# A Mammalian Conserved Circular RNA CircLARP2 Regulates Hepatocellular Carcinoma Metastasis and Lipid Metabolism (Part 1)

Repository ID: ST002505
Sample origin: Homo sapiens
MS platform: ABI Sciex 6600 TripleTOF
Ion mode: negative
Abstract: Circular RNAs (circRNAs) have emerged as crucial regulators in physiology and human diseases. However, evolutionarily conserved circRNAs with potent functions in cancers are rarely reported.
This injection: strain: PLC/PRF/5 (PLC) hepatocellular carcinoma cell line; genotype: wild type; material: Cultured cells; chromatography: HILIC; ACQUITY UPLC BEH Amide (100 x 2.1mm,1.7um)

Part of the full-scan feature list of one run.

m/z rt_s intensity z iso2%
233.154 665 4.1e3 - -
250.149 665 1.9e3 - -
143.107 665 5.2e3 1 -
199.169 666 3.5e3 - -
219.175 666 2.6e3 - -
250.145 666 2.5e3 - -
255.234 667 3.6e3 - -
265.148 667 2.7e3 - -
248.974 667 3.4e3 - -
183.004 667 1.6e3 - -
166.050 667 1.4e3 - -
152.036 668 2.0e3 - -
172.142 668 1.3e3 - -
227.204 668 1.3e3 - -
196.012 668 1.5e3 - -
136.937 669 1.3e3 - -
231.946 669 1.3e3 - -
213.188 669 1.1e3 - -
183.139 669 2.6e3 - -
180.033 669 5.1e3 - -
199.170 670 2.9e3 - -
141.019 670 1.6e3 - -
138.021 670 2.6e3 - -
119.018 671 1.3e3 - -
212.003 671 1.1e3 - -
158.126 671 1.8e3 - -
183.005 672 1.4e3 - -
141.923 673 2.0e3 - -
219.175 673 2.0e3 - -
250.144 674 1.8e3 1 -
231.942 674 1.2e3 - -
158.129 674 2.0e3 - -
149.027 674 1.4e3 - -
79.957 674 1.2e3 - -
265.149 674 2.5e3 - -
227.202 674 1.5e3 - -
283.264 674 3.6e3 - -
129.092 674 1.8e3 - -
219.178 674 1.6e3 - -
141.016 675 1.9e3 - -
219.174 675 1.8e3 - -
135.045 675 1.3e3 - -
199.169 675 3.2e3 - -
196.010 675 1.6e3 - -
172.141 675 1.1e3 - -
143.110 676 4.2e3 - -
119.015 676 1.2e3 - -
231.946 676 1.4e3 - -
141.923 677 1.6e3 - -
248.973 677 3.2e3 - -
89.025 677 1.6e3 - -
172.143 677 1.3e3 - -
166.051 677 1.2e3 - -
233.152 678 3.2e3 - -
138.019 678 3.0e3 1 -
141.927 678 1.6e3 - -
149.023 678 1.1e3 - -
223.028 679 1.5e3 - -
219.178 679 1.3e3 - -
166.014 679 1.1e3 - -
135.971 680 4.1e3 - -
129.091 680 1.8e3 - -
79.957 680 1.4e3 - -
213.184 680 1.3e3 - -
196.014 680 1.7e3 - -
227.201 680 1.4e3 - -
227.204 681 1.4e3 1 -
134.893 681 1.4e3 1 -
149.023 681 1.3e3 - -
223.027 681 1.1e3 - -
141.019 681 1.4e3 - -
219.177 682 1.3e3 - -
135.042 682 1.1e3 - -
87.009 683 1.2e3 - -
152.035 683 2.2e3 - -
80.917 683 1.1e3 - -
185.154 683 3.6e3 - -
265.147 683 2.5e3 - -
171.139 683 8.9e3 - -
255.233 683 4.5e3 - -
129.092 684 2.1e3 - -
183.141 685 2.5e3 - -
232.921 685 1.1e3 - -
141.923 685 2.4e3 - -
115.040 685 1.1e3 - -
248.974 685 3.6e3 - -
213.187 685 1.7e3 - -
141.926 685 1.5e3 - -
231.945 685 1.2e3 - -
232.927 686 1.1e3 - -
183.138 686 2.6e3 - -
227.201 686 1.4e3 - -
73.029 687 7.6e3 1 -
248.971 687 3.1e3 - -
233.154 688 3.7e3 - -
196.011 689 1.7e3 - -
231.941 689 1.5e3 - -
248.976 689 2.6e3 - -
149.024 689 1.6e3 - -
199.169 689 2.9e3 - -
